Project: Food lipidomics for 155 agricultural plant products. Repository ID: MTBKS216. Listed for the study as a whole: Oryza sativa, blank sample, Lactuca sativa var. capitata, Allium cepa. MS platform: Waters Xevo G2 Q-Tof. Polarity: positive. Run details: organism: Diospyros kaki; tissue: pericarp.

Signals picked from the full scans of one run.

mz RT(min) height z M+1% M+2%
479.519 6.83 8.5e2 - - -
685.628 6.83 6.3e2 - - -
616.614 6.83 5.6e2 - - -
793.622 6.83 3.6e2 - - -
167.031 6.83 3.6e2 - - -
427.375 6.84 6.3e2 - - -
821.656 6.84 5.6e2 - - -
778.639 6.84 5.5e2 - - -
821.615 6.84 4.9e2 - - -
579.529 6.84 3.7e2 - - -
497.524 6.85 6.5e2 - - -
724.673 6.85 5.2e2 - - -
750.579 6.85 4.7e2 - - -
797.619 6.85 3.7e2 - - -
338.345 6.85 3.2e2 - - -
535.423 6.86 7.0e2 - - -
696.642 6.86 3.4e2 - - -
684.611 6.86 7.8e2 - - -
574.578 6.86 4.9e2 - - -
279.158 6.86 3.2e2 - - -
909.254 6.87 6.2e2 - - -
805.636 6.87 6.0e2 - - -
455.503 6.87 5.1e2 - - -
125.108 6.87 4.4e2 - - -
1034.827 6.87 6.3e2 1 66 -
114.091 6.87 4.7e2 - - -
822.648 6.87 4.2e2 - - -
219.170 6.87 4.0e2 - - -
183.148 6.88 5.5e2 - - -
111.093 6.88 3.8e2 - - -
699.647 6.88 3.6e2 - - -
703.675 6.88 3.5e2 - - -
427.375 6.88 6.1e2 - - -
766.692 6.88 5.4e2 - - -
947.273 6.88 4.5e2 - - -
864.627 6.88 4.2e2 - - -
797.660 6.88 3.6e2 - - -
662.621 6.89 4.7e2 - - -
552.435 6.89 4.1e2 - - -
698.649 6.89 4.7e2 - - -
